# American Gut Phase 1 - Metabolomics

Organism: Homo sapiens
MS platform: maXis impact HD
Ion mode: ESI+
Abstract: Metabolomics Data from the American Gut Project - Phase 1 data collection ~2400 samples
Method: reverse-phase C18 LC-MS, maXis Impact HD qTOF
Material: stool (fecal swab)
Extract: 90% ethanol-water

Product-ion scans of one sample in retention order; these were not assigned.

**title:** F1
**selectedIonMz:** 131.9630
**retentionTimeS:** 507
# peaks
121.964/100.0
131.959/45.0
86.096/12.5
87.102/8.8
103.954/7.6
88.002/6.7
123.960/3.7

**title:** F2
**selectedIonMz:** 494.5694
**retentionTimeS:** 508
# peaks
494.564/100.0
98.984/14.1
243.294/6.7
492.448/6.0
175.131/5.4
434.336/5.4
436.359/5.4
107.067/5.2
418.309/5.2
491.379/5.2
165.970/5.0
191.095/5.0
291.297/5.0
427.346/4.8
181.094/4.6
490.599/4.6
197.078/4.4
229.051/4.4

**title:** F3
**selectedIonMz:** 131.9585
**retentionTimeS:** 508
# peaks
121.965/100.0
131.960/54.9
86.095/15.7
111.020/8.2
119.939/5.0
112.015/4.8
122.967/3.6

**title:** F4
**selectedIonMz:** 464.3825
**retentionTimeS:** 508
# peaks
464.380/100.0
123.080/49.0
404.373/38.5
288.130/35.4
429.051/35.4
141.165/34.4
214.250/33.3
299.066/32.3
265.139/31.2
233.116/30.2
177.090/29.2
361.002/29.2
81.065/27.1
127.072/27.1
462.516/27.1
139.067/24.0
186.128/24.0
210.132/24.0

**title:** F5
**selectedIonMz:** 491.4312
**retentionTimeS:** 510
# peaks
491.433/100.0
89.058/97.6
133.084/60.0
311.293/52.7
177.112/47.3
85.099/41.2
239.151/41.2
254.281/29.7
488.354/29.1
169.193/27.9
369.342/24.2
447.408/22.4
98.982/20.0
119.084/20.0
99.114/19.4
155.181/19.4
185.151/19.4
488.274/19.4

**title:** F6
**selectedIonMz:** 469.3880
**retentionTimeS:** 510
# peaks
469.388/100.0
466.539/77.9
467.541/55.9
467.329/22.8
466.491/9.5
167.122/7.4
236.993/6.1
221.098/5.7
384.744/5.6
467.218/5.6
449.391/5.2
236.772/5.1
173.117/4.6
137.134/4.4
466.383/4.4
196.022/4.1
237.142/4.1
200.156/3.9

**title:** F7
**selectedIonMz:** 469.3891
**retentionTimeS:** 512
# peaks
469.387/100.0
466.534/23.3
467.332/15.5
467.536/10.4
466.299/1.8
467.258/1.6
173.136/1.3
467.483/1.3
432.012/1.3
161.133/1.2
285.050/1.2
453.758/1.2
81.069/1.1
231.135/1.1
323.260/1.1
453.338/1.1
126.022/1.0
204.176/1.0

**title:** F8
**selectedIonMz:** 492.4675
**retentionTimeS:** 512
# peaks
435.349/100.0
133.086/94.7
125.081/89.5
143.104/79.0
165.093/79.0
490.495/79.0
95.084/76.3
157.119/73.7
177.112/73.7
85.102/71.0
121.100/71.0
191.072/71.0
115.074/65.8
113.132/63.1
447.112/63.1
462.035/63.1
490.434/63.1
98.983/60.5

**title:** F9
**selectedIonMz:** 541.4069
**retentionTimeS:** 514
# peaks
541.411/100.0
87.042/20.1
311.290/18.2
283.279/17.7
539.421/15.1
284.291/12.4
422.362/10.1
538.302/9.8
175.132/9.5
246.225/9.3
300.304/9.3
117.050/9.0
236.238/9.0
157.097/8.7
213.107/8.7
147.091/8.5
232.269/8.5
312.296/8.5

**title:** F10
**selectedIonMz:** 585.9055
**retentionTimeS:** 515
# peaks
227.198/100.0
86.057/23.6
117.090/21.8
558.019/17.8
228.201/17.5
117.050/16.2
81.029/15.0
175.129/14.7
173.154/12.9
189.123/12.9
255.231/12.2
583.418/11.9
309.277/11.2
565.429/11.2
582.387/11.2
313.164/10.7
583.374/10.7
91.078/10.2

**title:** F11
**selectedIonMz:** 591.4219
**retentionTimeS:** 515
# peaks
588.389/100.0
588.886/80.9
591.425/71.9
589.385/40.7
117.089/37.3
173.151/33.0
115.111/24.4
175.129/21.8
227.197/20.7
310.307/20.2
589.889/17.4
115.075/16.5
157.122/9.9
147.082/8.4
291.216/8.4
233.170/7.5
212.136/7.3
311.312/7.3

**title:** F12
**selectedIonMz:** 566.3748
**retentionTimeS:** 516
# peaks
566.372/100.0
227.197/50.8
282.275/36.6
165.090/34.0
310.308/21.4
564.385/16.9
117.088/16.1
183.172/11.3
309.332/10.5
311.311/9.8
87.043/8.8
563.888/8.8
228.204/8.4
369.386/5.6
301.300/5.4
488.663/5.2
117.960/5.1
429.377/5.1

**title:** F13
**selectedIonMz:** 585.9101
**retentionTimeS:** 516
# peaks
227.197/100.0
173.156/51.3
115.110/36.9
233.175/34.6
291.220/29.7
117.089/19.0
235.159/17.9
255.166/17.5
585.908/16.0
172.115/15.6
449.826/15.6
228.200/14.1
552.046/14.1
201.135/13.3
211.144/12.9
175.137/12.5
205.190/12.5
131.094/12.2

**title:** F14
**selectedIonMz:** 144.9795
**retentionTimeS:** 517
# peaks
121.964/100.0
131.960/59.7
144.980/31.0
123.964/4.9
122.967/2.7
132.960/2.1

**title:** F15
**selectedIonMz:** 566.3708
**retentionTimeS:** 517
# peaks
566.376/100.0
310.308/14.6
227.203/11.1
282.280/8.5
166.094/5.9
165.089/5.8
228.200/5.8
327.338/5.8
117.056/5.4
564.391/4.2
175.134/4.0
311.315/3.8
563.890/3.8
309.284/3.6
91.055/3.3
256.238/3.3
563.343/3.3
351.326/3.2

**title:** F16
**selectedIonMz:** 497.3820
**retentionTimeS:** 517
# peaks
494.566/100.0
497.382/52.3
495.566/51.3
160.073/7.5
494.477/5.1
435.360/4.7
495.516/4.7
267.169/4.2
87.042/4.0
151.115/3.7
98.983/3.6
133.083/3.6
378.365/3.3
160.052/3.2
276.251/3.0
167.177/2.9
284.819/2.9
320.798/2.9

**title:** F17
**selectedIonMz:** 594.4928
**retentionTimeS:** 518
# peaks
339.323/100.0
594.494/44.0
340.324/34.8
310.305/33.1
577.473/30.4
293.216/18.4
173.151/16.9
311.291/14.2
165.089/11.8
591.392/10.1
173.122/9.9
578.471/9.7
119.087/9.4
354.960/8.9
556.370/8.7
177.065/8.5
227.196/8.5
327.343/8.2

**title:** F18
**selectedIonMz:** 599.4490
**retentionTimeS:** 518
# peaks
599.450/100.0
115.110/5.0
173.151/4.0
185.133/3.5
117.089/3.5
243.176/3.0
214.152/2.7
231.197/1.7
597.445/1.7
287.143/1.5
87.041/1.3
597.514/1.1
81.029/1.1
101.094/1.1
233.171/1.0
174.155/1.0
301.229/0.9
289.234/0.9

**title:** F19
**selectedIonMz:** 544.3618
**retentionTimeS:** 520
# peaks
544.362/100.0
175.134/16.5
227.196/16.1
487.314/9.4
117.090/9.2
541.264/8.8
356.335/7.1
305.871/6.9
511.408/6.5
171.139/6.3
387.306/6.2
133.085/6.0
373.708/6.0
317.293/5.8
215.148/5.6
330.194/5.6
273.177/5.4
299.263/5.4

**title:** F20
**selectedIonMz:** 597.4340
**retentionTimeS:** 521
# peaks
597.434/100.0
173.152/1.2
115.109/1.2
117.089/1.1
117.051/1.0
175.130/0.8
87.042/0.8
199.169/0.8
595.429/0.6
339.338/0.6
145.082/0.6

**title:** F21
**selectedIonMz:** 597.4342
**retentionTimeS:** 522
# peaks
597.434/100.0
173.151/0.9
594.492/0.8
117.052/0.8
310.314/0.5
87.040/0.5

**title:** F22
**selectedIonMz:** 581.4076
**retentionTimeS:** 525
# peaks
165.089/100.0
166.095/17.9
429.369/11.6
177.089/7.0
117.090/6.1
179.108/5.8
564.529/5.3
248.160/3.8
101.059/3.6
154.026/3.5
205.123/3.5
579.364/3.5
81.028/3.4
464.196/3.4
441.332/3.2
99.116/3.1
318.249/3.1
175.126/3.0

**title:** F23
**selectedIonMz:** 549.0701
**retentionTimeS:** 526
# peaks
117.089/100.0
227.199/76.1
175.132/65.7
146.111/38.3
282.280/35.8
118.094/34.3
165.090/31.3
99.080/29.9
255.232/26.4
200.169/20.9
298.344/19.9
295.275/18.4
233.164/16.9
267.179/16.9
177.113/16.4
473.356/16.4
115.074/15.4
442.804/15.4

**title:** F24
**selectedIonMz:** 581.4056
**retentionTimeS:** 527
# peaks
165.089/100.0
166.093/10.7
429.375/8.2
579.421/7.8
87.042/5.6
311.300/4.8
349.361/4.2
137.090/4.1
253.229/3.7
564.545/3.7
291.248/3.4
171.109/3.2
203.097/3.2
233.152/3.2
307.078/3.2
81.030/3.1
175.132/3.1
407.382/3.1

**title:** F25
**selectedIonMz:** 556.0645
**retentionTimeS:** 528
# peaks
553.410/100.0
117.089/60.8
554.411/48.1
175.131/40.5
233.174/31.7
215.145/26.2
186.122/23.7
118.093/13.9
146.111/12.9
177.137/10.6
554.363/10.4
101.093/10.2
227.201/9.2
99.078/9.0
115.071/8.8
357.271/8.4
553.358/8.0
185.133/7.4

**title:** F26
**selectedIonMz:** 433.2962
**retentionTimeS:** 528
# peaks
98.982/100.0
433.290/20.2
178.999/9.1
167.070/7.7
281.102/7.0
197.010/6.7
415.232/5.7
267.081/4.5
431.349/4.5
164.977/4.4
283.095/4.4
182.990/4.0
97.100/3.8
267.167/3.6
210.993/3.4
228.995/3.3
169.036/3.2
180.980/3.2

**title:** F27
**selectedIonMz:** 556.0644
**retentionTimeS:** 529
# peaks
117.088/100.0
175.129/83.6
186.121/54.4
553.409/39.0
554.439/37.7
554.402/31.8
233.176/24.8
215.145/23.3
81.031/17.9
165.089/17.0
244.168/17.0
302.203/16.0
291.220/14.8
349.262/14.8
407.298/13.8
190.901/13.2
109.097/12.9
234.176/12.6

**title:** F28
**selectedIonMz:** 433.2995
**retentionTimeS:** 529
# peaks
98.982/100.0
433.301/21.5
194.998/15.6
431.355/12.4
178.999/11.5
213.000/9.3
180.980/7.0
167.068/6.8
267.169/5.9
165.985/5.7
197.009/5.4
214.999/4.2
99.114/4.0
101.124/3.7
199.002/3.7
281.064/3.5
361.302/3.5
214.007/3.4

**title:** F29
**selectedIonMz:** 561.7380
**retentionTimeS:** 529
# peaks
559.384/100.0
165.089/51.1
282.276/31.9
117.091/25.4
310.319/22.2
515.301/20.5
267.192/18.6
175.133/17.6
331.215/17.6
302.207/14.3
166.127/14.0
81.037/13.4
545.870/13.4
215.139/12.4
101.097/12.1
157.125/11.7
554.370/11.7
223.829/11.1

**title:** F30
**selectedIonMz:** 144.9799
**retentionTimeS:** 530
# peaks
121.964/100.0
131.960/50.3
144.980/43.3
